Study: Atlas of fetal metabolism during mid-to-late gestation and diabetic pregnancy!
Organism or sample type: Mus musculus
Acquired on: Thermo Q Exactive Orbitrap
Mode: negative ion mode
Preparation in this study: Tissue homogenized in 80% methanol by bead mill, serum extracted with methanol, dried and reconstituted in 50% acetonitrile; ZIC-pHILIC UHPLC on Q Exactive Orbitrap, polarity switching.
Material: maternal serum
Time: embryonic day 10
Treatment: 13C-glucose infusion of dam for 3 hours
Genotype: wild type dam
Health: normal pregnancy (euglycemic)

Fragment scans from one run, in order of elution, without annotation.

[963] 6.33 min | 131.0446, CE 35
59.0125	58
71.9085	38
73.0279	100
90.9697	74
103.0023	66
103.1344	51
122.0279	57

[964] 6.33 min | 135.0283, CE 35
59.0124	4
71.0123	3
72.9916	15
75.0072	100
76.0106	3
89.0229	7
117.0178	7
135.0282	70

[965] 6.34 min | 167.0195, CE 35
68.9942	8
69.0078	3
79.9557	2
96.0188	9
97.0029	2
124.0136	57
142.0242	3
167.0195	100

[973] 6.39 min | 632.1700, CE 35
166.0522	3
289.9944	4
329.8240	2
363.6534	2
496.1371	4
498.1521	4
503.1452	2
510.1472	3
511.1562	100
525.1733	17
526.1786	22
528.1586	4
538.5157	2
558.1682	6
602.1588	18
615.9340	2

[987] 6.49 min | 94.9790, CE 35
76.9685	100
94.9790	50

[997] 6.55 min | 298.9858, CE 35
80.9153	2
86.0231	5
88.0388	7
143.0809	18
143.0907	3
153.0290	3
155.9636	99
182.9747	3
187.0708	7
208.9546	4
211.0061	14
215.9487	5
227.9859	2
236.9871	3
238.9653	7
252.9444	9
252.9823	2
254.9962	100
273.0068	5
280.9024	3
298.9860	84

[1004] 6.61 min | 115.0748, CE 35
59.0123	5
68.9943	14
71.0123	100
71.0487	14
72.0441	5
74.0236	5
115.0750	50

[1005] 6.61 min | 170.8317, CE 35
96.9583	1
127.0747	3
170.8317	100

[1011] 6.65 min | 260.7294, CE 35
78.9173	71
80.9153	100
260.7294	58

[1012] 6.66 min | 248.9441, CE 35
80.9153	8
124.0136	7
167.0195	100

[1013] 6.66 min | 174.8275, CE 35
78.9173	4
174.8268	100

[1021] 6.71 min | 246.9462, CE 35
78.9173	8
124.0136	7
167.0195	100

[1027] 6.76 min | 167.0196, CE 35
68.9942	1
69.0079	2
96.0187	9
97.0027	2
124.0136	59
167.0195	100

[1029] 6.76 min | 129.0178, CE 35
50.0598	3
57.0331	32
58.9924	95
67.0173	78
68.0490	7
68.9942	82
71.0124	4
73.0278	5
74.0231	7
83.0122	5
85.0280	100
92.9266	7
129.0174	18

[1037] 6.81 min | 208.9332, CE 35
55.9954	6
58.9944	10
67.0517	7
72.9915	100
75.0072	8
78.9173	42
80.9153	60
86.0363	7
87.0072	17
91.0021	17
92.9263	27
105.0000	22
135.0275	11
154.9457	97
172.9562	57

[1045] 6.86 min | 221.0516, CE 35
61.0192	20
80.9151	100
84.0018	13
92.0331	19
117.9086	15

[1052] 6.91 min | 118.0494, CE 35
59.0122	3
71.0122	2
72.0076	87
74.0232	100
118.0494	35

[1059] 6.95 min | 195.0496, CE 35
57.0330	3
59.0123	13
71.0123	10
72.9916	6
75.0072	100
85.0279	6
87.0072	11
89.0228	18
99.0070	6
101.0228	3
111.0070	3
129.0176	20
141.0175	4
159.0282	4
160.8402	3
177.0389	29
178.0423	2
195.0495	75

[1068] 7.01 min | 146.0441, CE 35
59.0122	4
71.0124	4
74.0232	5
75.0071	2
79.0534	2
85.0279	9
87.0072	100
102.0545	22
128.0341	2
129.0176	6
146.0441	10

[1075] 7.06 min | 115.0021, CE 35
56.0205	3
58.0365	7
59.0122	2
59.0397	3
68.9942	4
71.0123	100
71.0485	12
74.0233	3
86.0312	16
87.0347	22
88.0382	5
97.0190	3
111.9561	2
115.0024	10

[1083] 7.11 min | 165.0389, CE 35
59.0123	4
71.0123	4
72.9915	8
75.0072	100
76.0106	3
79.9558	14
85.0280	5
87.0071	7
88.0388	4
89.0228	3
121.0279	18
129.0177	21
147.0283	4
165.0389	63

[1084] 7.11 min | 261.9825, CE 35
78.9173	39
80.9152	100

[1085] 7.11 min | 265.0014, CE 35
78.9173	100
80.9153	10

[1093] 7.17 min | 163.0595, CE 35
59.0123	14
60.0156	7
71.0123	100
72.0157	36
73.0191	60
74.0222	18
74.0313	7
85.0279	18
86.0312	61
87.0347	62
88.0380	9
89.0139	7
96.0157	11
96.9643	18
97.0190	39
98.0224	5
101.0226	13
103.0020	15
103.0293	8
114.0262	29
115.0295	57
116.0327	11

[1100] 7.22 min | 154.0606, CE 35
61.0191	4
67.0285	3
72.0075	6
74.0226	3
80.0364	3
81.0443	5
92.0327	1
93.0442	38
108.0549	6
109.0390	4
110.0708	15
118.0396	2
134.0346	1
136.0500	6
137.0340	36
138.0372	1
154.0607	100

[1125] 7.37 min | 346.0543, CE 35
78.9574	100
96.9680	38
134.0455	16
138.9787	2
150.9787	5
346.0550	4

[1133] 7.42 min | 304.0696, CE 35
79.9557	7
124.0057	100

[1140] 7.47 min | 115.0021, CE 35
56.0209	2
57.0242	5
57.0332	5
58.0365	23
59.0124	2
59.0398	10
68.0209	3
68.9942	4
69.9365	2
71.0123	55
71.0486	11
72.0157	2
73.0191	2
85.0189	3
85.0234	8
86.0266	17
86.0313	64
87.0347	100
88.0382	9
97.0188	9
98.0225	3
115.0023	6

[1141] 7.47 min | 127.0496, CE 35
58.9924	5
68.9942	5
88.0388	100

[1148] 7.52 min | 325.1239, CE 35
109.0392	2
125.0341	3
127.0496	18
128.0336	7
145.0602	100
